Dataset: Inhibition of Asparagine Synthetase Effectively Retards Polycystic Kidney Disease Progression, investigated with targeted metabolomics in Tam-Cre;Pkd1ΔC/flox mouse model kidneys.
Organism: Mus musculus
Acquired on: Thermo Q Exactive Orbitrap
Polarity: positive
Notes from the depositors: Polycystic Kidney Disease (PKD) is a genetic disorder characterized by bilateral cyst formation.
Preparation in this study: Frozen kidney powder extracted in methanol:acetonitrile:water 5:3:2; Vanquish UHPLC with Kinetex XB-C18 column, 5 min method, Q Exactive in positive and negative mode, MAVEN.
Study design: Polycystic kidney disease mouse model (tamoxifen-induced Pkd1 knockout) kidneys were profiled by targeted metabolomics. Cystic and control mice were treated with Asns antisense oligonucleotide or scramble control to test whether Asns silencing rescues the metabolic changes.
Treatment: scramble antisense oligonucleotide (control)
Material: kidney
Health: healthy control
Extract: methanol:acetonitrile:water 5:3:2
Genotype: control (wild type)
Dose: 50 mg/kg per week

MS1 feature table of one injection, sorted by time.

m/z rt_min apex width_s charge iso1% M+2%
499.966 0.72 9.6e4 3 - - -
258.096 0.72 9.1e4 2 - - -
450.058 0.72 8.3e4 2 - - -
113.000 0.72 8.7e5 5 - - -
372.545 0.72 4.6e5 4 - - -
246.170 0.72 3.7e5 4 1 12 -
348.006 0.72 3.3e5 3 - - -
237.956 0.72 1.2e5 2 - - -
253.128 0.72 9.5e4 3 - - -
347.025 0.72 7.8e4 5 - - -
437.966 0.73 9.2e4 3 - - -
325.043 0.73 7.2e5 6 - - -
155.010 0.73 1.9e5 4 - - -
560.079 0.73 1.3e5 3 - - -
744.083 0.73 1.0e5 4 - - -
308.100 0.73 9.7e4 2 - - -
190.967 0.73 8.9e4 6 - - -
308.103 0.73 8.4e4 2 - - -
283.175 0.74 4.0e5 4 1 14 -
319.136 0.74 9.3e4 4 - - -
615.175 0.74 7.8e4 2 - - -
100.076 0.74 5.7e5 9 - - -
130.159 0.75 1.1e5 4 - - -
444.000 0.75 8.8e4 4 - - -
397.987 0.75 2.0e5 4 - - -
371.036 0.75 1.4e5 5 - - -
229.907 0.76 7.3e5 6 - - -
148.043 0.76 1.2e5 3 - - -
327.201 0.76 9.0e4 3 - - -
213.983 0.76 1.7e5 6 - - -
153.041 0.76 1.4e5 4 - - -
270.933 0.76 1.3e5 4 - - -
174.957 0.77 2.9e5 5 - - -
231.904 0.77 2.3e5 6 - - -
284.134 0.77 1.4e5 2 - - -
205.064 0.77 1.2e5 2 - - -
189.972 0.77 9.4e4 6 - - -
448.291 0.77 2.8e5 3 1 29 -
133.927 0.77 2.7e5 6 - - -
175.954 0.77 8.6e4 6 - - -
159.028 0.77 7.7e4 3 - - -
131.930 0.78 9.0e5 6 - - -
149.940 0.78 6.6e5 6 - - -
170.961 0.78 3.0e5 6 - - -
261.058 0.78 2.5e5 2 - - -
173.957 0.78 1.2e5 6 - - -
176.952 0.78 1.0e5 5 - - -
251.889 0.78 9.9e4 3 - - -
163.956 0.78 8.1e4 4 - - -
151.937 0.79 1.9e5 6 - - -
298.829 0.79 1.3e5 3 - - -
125.986 0.79 1.0e5 5 - - -
300.826 0.79 1.0e5 3 - - -
99.512 0.79 1.1e6 2 - - -
360.829 0.79 1.5e5 3 - - -
362.826 0.79 1.0e5 3 - - -
126.987 0.80 2.3e5 3 - - -
236.957 0.80 1.5e5 8 - - -
105.520 0.80 8.5e5 5 - - -
112.528 0.80 7.6e5 2 - - -
90.507 0.80 3.2e5 1 - - -
199.975 0.80 1.2e5 1 - - -
117.982 0.80 9.6e4 3 - - -
138.495 0.80 9.5e4 2 - - -
119.029 0.80 9.5e4 2 - - -
189.957 0.80 8.4e4 4 - - -
224.948 0.80 8.3e4 4 - - -
232.961 0.80 7.9e4 3 - - -
111.020 0.80 2.0e6 20 1 4 3
127.979 0.80 8.8e5 4 1 3 -
77.999 0.80 6.6e5 2 - - -
145.990 0.80 4.3e5 4 - - -
169.006 0.80 3.0e5 4 - - -
222.012 0.80 1.4e5 3 - - -
239.936 0.80 8.4e4 4 - - -
103.019 0.80 8.0e4 5 - - -
97.515 0.81 1.3e6 3 - - -
168.983 0.81 2.1e5 5 - - -
88.076 0.81 1.9e5 4 - - -
182.029 0.81 1.9e5 4 - - -
106.520 0.81 1.0e5 5 - - -
113.071 0.81 1.0e5 11 - - -
177.032 0.81 8.7e4 4 - - -
230.009 0.81 8.2e4 4 - - -
68.993 0.81 4.4e5 3 - - -
261.491 0.81 1.8e5 4 - - -
134.039 0.81 8.7e4 4 - - -
172.977 0.82 1.4e6 2 - - -
131.974 0.82 7.3e5 2 - - -
112.528 0.82 7.2e5 2 - - -
229.975 0.82 1.8e5 3 - - -
100.510 0.82 7.6e5 1 - - -
173.985 0.82 1.4e5 7 - - -
96.515 0.82 7.9e4 6 - - -
186.993 0.83 1.9e5 13 - - -
115.964 0.83 8.2e4 3 - - -
261.995 0.83 1.4e5 4 - - -
131.974 0.84 6.7e5 1 - - -
428.037 0.84 2.5e5 6 - - -
172.977 0.84 1.5e6 1 1 5 -
190.988 0.84 1.7e5 13 - - -
222.504 0.84 1.6e5 4 - - -
155.974 0.84 1.2e5 57 - - -
144.957 0.85 7.9e4 52 - - -
172.977 0.86 1.6e6 3 - - -
574.095 0.86 7.7e4 3 - - -
131.974 0.86 6.7e5 1 - - -
184.986 0.86 5.6e5 20 - - -
90.507 0.86 3.8e5 2 - - -
161.970 0.86 1.0e5 25 - - -
142.966 0.86 8.8e4 13 - - -
224.128 0.86 8.2e4 12 - - -
309.089 0.87 2.1e5 2 - - -
362.010 0.87 1.8e5 2 - - -
330.073 0.87 1.2e5 2 - - -
143.959 0.87 9.5e4 13 - - -
179.048 0.87 1.8e5 2 - - -
278.572 0.87 8.3e4 2 - - -
123.055 0.88 2.5e6 2 1 6 2
148.043 0.88 2.4e5 2 - - -
166.053 0.88 2.1e5 2 - - -
150.058 0.88 2.1e5 2 - - -
251.070 0.88 2.0e5 2 - - -
331.915 0.88 9.7e4 6 - - -
137.046 0.88 1.7e6 1 1 6 3
333.570 0.88 1.5e6 2 2 22 -
371.604 0.88 7.9e5 1 2 27 -
360.529 0.88 7.0e5 2 2 23 -
131.974 0.88 6.5e5 1 - - -
287.980 0.88 6.4e5 2 - - -
334.043 0.88 4.5e5 1 2 22 -
666.132 0.88 3.9e5 2 1 21 -
613.159 0.88 3.4e5 1 1 26 -
248.149 0.88 2.8e5 1 - - -
113.035 0.88 2.6e5 2 - - -
290.135 0.88 2.2e5 1 - - -
140.987 0.88 2.0e5 2 - - -
159.028 0.88 1.8e5 2 - - -
215.016 0.88 1.7e5 1 - - -
233.982 0.88 1.6e5 1 - - -
230.982 0.88 1.5e5 2 - - -
325.056 0.88 1.4e5 3 - - -
250.038 0.88 1.4e5 2 - - -
193.068 0.88 1.3e5 1 - - -
245.077 0.88 1.2e5 1 - - -
242.982 0.88 1.0e5 2 - - -
158.118 0.88 9.2e4 2 - - -
362.086 0.88 9.2e4 2 - - -
119.029 0.88 8.5e4 5 - - -
345.001 0.88 8.2e4 1 - - -
320.091 0.88 8.1e4 1 - - -
182.081 0.89 1.2e6 2 1 9 -
130.050 0.89 7.6e5 1 - - -
153.041 0.89 6.7e5 1 - - -
437.134 0.89 5.1e5 1 1 17 -
261.058 0.89 3.3e5 3 - - -
269.088 0.89 3.0e5 2 1 12 -
133.515 0.89 1.8e5 1 - - -
165.055 0.89 1.6e5 2 - - -
349.118 0.89 1.6e5 1 - - -
137.988 0.89 1.5e5 12 - - -
108.518 0.89 1.3e5 7 - - -
136.062 0.89 1.3e5 18 - - -
271.001 0.89 9.7e4 1 - - -
360.025 0.89 7.9e4 5 - - -
322.107 0.89 1.6e5 3 - - -
205.064 0.89 1.5e5 2 - - -
284.099 0.89 1.0e5 2 - - -
97.515 0.89 1.2e6 5 - - -
291.070 0.89 8.5e4 3 - - -
378.980 0.90 1.2e5 12 - - -
358.467 0.90 1.2e5 11 - - -
115.964 0.91 1.8e5 5 - - -
170.982 0.91 9.9e4 13 - - -
172.977 0.92 1.7e6 6 - - -
249.054 0.92 1.9e5 12 - - -
168.013 0.92 8.5e4 10 - - -
213.980 0.92 5.5e5 8 - - -
608.089 0.92 3.3e5 10 1 22 -
405.009 0.92 1.7e5 12 - - -
204.087 0.92 1.5e5 11 - - -
662.008 0.92 1.2e5 10 1 27 -
231.990 0.92 1.2e5 8 - - -
218.959 0.92 1.2e5 8 - - -
255.006 0.92 1.1e5 8 - - -
214.004 0.92 9.3e4 13 - - -
86.097 0.93 3.3e5 10 - - -
115.964 0.93 1.5e5 1 - - -
119.029 0.93 9.0e4 3 - - -
99.513 0.94 2.2e6 1 - - -
158.003 0.95 4.4e5 11 - - -
176.038 0.95 1.4e5 7 - - -
99.513 0.97 2.2e6 1 - - -
620.982 0.97 7.9e4 9 - - -
68.993 1.00 4.6e5 9 - - -
143.959 1.01 7.8e4 2 - - -
119.029 1.02 1.1e5 10 - - -
90.507 1.02 4.5e5 3 - - -
119.086 1.03 5.6e5 16 - - -
162.058 1.03 3.8e5 8 - - -
115.964 1.04 2.1e5 7 - - -
173.078 1.04 1.1e5 8 - - -
158.961 1.04 1.3e6 7 - - -
464.081 1.04 8.9e4 3 - - -
143.959 1.04 8.0e4 1 - - -
68.993 1.05 4.8e5 2 - - -
282.910 1.05 1.2e5 65 - - -
101.012 1.05 8.2e4 2 - - -
99.512 1.05 2.4e6 10 - - -
90.526 1.05 9.4e5 16 - - -
218.139 1.05 6.1e5 3 1 10 -
158.003 1.05 4.5e5 4 - - -
262.165 1.07 1.6e5 3 - - -
89.509 1.07 1.1e5 3 - - -
115.964 1.08 2.2e5 2 - - -
232.980 1.08 8.8e4 6 - - -
90.507 1.09 5.1e5 4 - - -
91.505 1.09 1.8e5 31 - - -
186.956 1.09 5.1e5 9 - - -
118.528 1.10 1.1e6 25 - - -
99.056 1.10 8.5e4 55 - - -
158.003 1.10 4.8e5 8 - - -
94.045 1.11 1.6e5 43 - - -
119.086 1.11 5.4e5 12 - - -
115.964 1.11 2.3e5 2 - - -
166.086 1.12 3.3e5 3 - - -
158.961 1.12 1.8e6 5 - - -
97.515 1.12 1.7e6 15 - - -
87.004 1.12 1.1e6 21 - - -
88.509 1.12 8.2e5 23 - - -
112.018 1.12 7.5e5 4 - - -
186.956 1.12 6.0e5 2 - - -
113.029 1.12 8.4e4 1 - - -
131.974 1.13 1.0e6 50 1 3 -
90.526 1.13 9.9e5 5 - - -
109.023 1.13 4.9e5 30 1 11 -
101.509 1.13 1.6e5 60 - - -
115.964 1.13 2.5e5 2 - - -
91.006 1.13 1.6e5 46 - - -
100.510 1.14 9.9e5 22 - - -
176.972 1.14 3.4e5 12 - - -
158.961 1.15 1.7e6 2 - - -
184.986 1.15 5.6e5 4 1 7 -
156.991 1.15 1.5e5 18 - - -
119.029 1.15 1.1e5 1 - - -
90.507 1.16 4.8e5 1 - - -
87.004 1.16 1.0e6 5 - - -
186.956 1.16 5.9e5 2 - - -
119.029 1.17 9.5e4 2 - - -
90.507 1.17 4.6e5 6 - - -
143.040 1.19 9.6e4 42 - - -
100.011 1.20 5.9e5 51 - - -
130.008 1.20 9.8e4 46 - - -
158.961 1.21 1.9e6 3 - - -
118.086 1.21 4.2e5 12 - - -
176.013 1.21 1.1e5 44 - - -
88.509 1.21 8.2e5 27 - - -
112.018 1.21 6.8e5 1 - - -
151.035 1.21 8.8e4 40 - - -
143.959 1.21 8.4e4 1 - - -
118.528 1.21 1.0e6 11 - - -
90.526 1.21 9.8e5 5 - - -
82.537 1.21 4.3e5 49 - - -
115.964 1.21 2.4e5 2 - - -
119.029 1.21 1.1e5 8 - - -
158.003 1.22 4.9e5 8 - - -
143.959 1.23 8.4e4 2 - - -
68.993 1.23 5.8e5 11 - - -
113.029 1.23 9.1e4 3 - - -
101.012 1.24 7.7e4 9 - - -
90.507 1.24 4.8e5 2 - - -
186.956 1.25 6.5e5 5 - - -
115.964 1.25 2.2e5 3 - - -
99.531 1.25 1.3e5 53 - - -
90.507 1.27 4.9e5 4 - - -
162.998 1.28 7.9e4 34 - - -
297.082 1.29 1.8e5 52 - - -
143.959 1.29 1.0e5 3 - - -
98.016 1.30 9.9e4 28 - - -
119.086 1.30 6.0e5 1 - - -
99.513 1.30 2.3e6 1 - - -
112.018 1.32 6.7e5 2 - - -
79.018 1.33 1.8e5 42 - - -
87.004 1.34 1.2e6 12 - - -
158.961 1.34 2.1e6 10 - - -
115.964 1.34 2.1e5 4 - - -
156.991 1.34 1.6e5 12 - - -
119.029 1.34 1.1e5 2 - - -
143.959 1.34 1.0e5 2 - - -
101.096 1.34 1.4e5 50 - - -
113.029 1.34 8.7e4 3 - - -
68.993 1.35 5.8e5 4 - - -
112.018 1.36 6.5e5 6 - - -
158.003 1.36 4.9e5 4 1 5 -
81.521 1.36 3.8e5 54 - - -
90.507 1.37 4.6e5 3 - - -
99.513 1.37 2.3e6 1 - - -
159.965 1.37 8.5e4 44 - - -
121.065 1.38 4.1e5 50 - - -
115.964 1.38 2.4e5 4 - - -
125.986 1.38 1.4e5 48 - - -
98.014 1.38 9.6e4 3 - - -
97.515 1.39 1.5e6 17 - - -
184.986 1.39 6.1e5 19 1 8 -
68.993 1.39 5.2e5 2 - - -
90.507 1.39 4.4e5 1 - - -
119.029 1.39 1.2e5 3 - - -
99.512 1.40 2.4e6 4 - - -
90.526 1.40 9.6e5 5 - - -
119.086 1.40 5.8e5 5 - - -
158.003 1.40 4.7e5 5 - - -
161.970 1.40 1.1e5 24 - - -
159.969 1.40 2.1e6 56 - - -
118.086 1.40 4.2e5 3 - - -
143.959 1.41 9.0e4 2 - - -
167.090 1.41 8.7e4 18 - - -
223.064 1.41 1.2e5 51 - - -
120.081 1.42 1.0e5 17 - - -
166.086 1.43 9.0e5 18 - - -
118.086 1.43 3.6e5 2 - - -
113.030 1.43 1.0e5 2 - - -
119.029 1.45 9.5e4 3 - - -
119.086 1.46 5.7e5 22 - - -
143.959 1.46 9.1e4 4 - - -
73.532 1.47 1.0e5 4 - - -
99.044 1.47 9.7e4 58 - - -
90.526 1.48 9.0e5 2 - - -
118.086 1.48 4.4e5 6 1 6 -
160.964 1.48 9.9e4 58 - - -
176.972 1.48 4.2e5 23 - - -
200.972 1.48 2.7e5 58 - - -
276.897 1.48 1.6e5 46 - - -
236.939 1.48 8.7e4 38 - - -
167.013 1.48 8.2e4 35 - - -
99.513 1.49 2.2e6 2 - - -
158.003 1.49 4.2e5 2 - - -
115.964 1.49 2.3e5 2 - - -
158.961 1.49 2.2e6 6 - - -
100.510 1.49 1.0e6 12 - - -
118.528 1.49 9.5e5 5 - - -
171.993 1.49 3.4e5 48 - - -
148.977 1.49 2.2e5 42 - - -
186.956 1.51 7.6e5 22 - - -
441.189 1.51 1.2e5 59 - - -
143.959 1.51 9.3e4 2 - - -
97.515 1.52 1.4e6 2 - - -
90.507 1.52 4.4e5 4 - - -
119.029 1.52 1.0e5 3 - - -
184.986 1.53 5.7e5 4 - - -
115.964 1.53 2.2e5 4 - - -
456.168 1.53 8.0e4 51 - - -
87.081 1.54 2.2e5 42 - - -
70.013 1.54 1.4e5 9 - - -
90.526 1.55 8.4e5 13 - - -
90.507 1.55 4.2e5 2 - - -
130.967 1.55 2.3e5 46 - - -
176.972 1.56 3.8e5 1 - - -
113.060 1.57 9.5e4 64 - - -
90.507 1.57 4.0e5 1 - - -
156.966 1.57 1.6e5 43 - - -
119.029 1.57 1.1e5 2 - - -
87.004 1.57 1.1e6 7 - - -
143.959 1.57 9.5e4 3 - - -
113.029 1.57 7.8e4 3 - - -
90.507 1.58 4.0e5 2 - - -
199.988 1.59 2.6e5 35 - - -
118.528 1.60 8.9e5 7 - - -
118.086 1.60 4.2e5 6 1 7 -
119.029 1.60 9.5e4 2 - - -
68.993 1.61 4.7e5 1 - - -
115.964 1.61 2.0e5 2 - - -
99.513 1.63 2.1e6 1 - - -
119.029 1.63 9.5e4 2 - - -
143.959 1.64 8.8e4 2 - - -
184.986 1.64 5.8e5 6 - - -
115.964 1.64 2.1e5 4 - - -
158.961 1.65 2.1e6 5 1 3 -
176.972 1.65 4.5e5 12 - - -
114.972 1.65 1.8e5 51 - - -
100.014 1.65 1.7e5 19 - - -
84.045 1.66 3.8e5 57 - - -
143.959 1.66 8.1e4 2 - - -
99.513 1.69 2.1e6 1 - - -
186.956 1.69 8.7e5 5 - - -
98.510 1.69 1.6e5 4 - - -
204.967 1.70 1.0e5 12 - - -
87.004 1.70 1.1e6 6 - - -
68.993 1.70 4.7e5 5 - - -
121.065 1.70 3.7e5 8 - - -
194.118 1.70 2.7e5 2 - - -
217.105 1.70 1.5e5 4 - - -
305.899 1.71 1.3e5 37 - - -
210.112 1.71 8.9e4 3 - - -
247.167 1.72 3.2e5 1 - - -
220.118 1.72 3.0e5 2 1 7 -
497.116 1.72 1.4e5 1 - - -
384.115 1.72 8.8e4 1 - - -
186.956 1.73 8.9e5 5 - - -
287.889 1.73 4.5e5 48 - - -
178.123 1.73 2.5e5 1 - - -
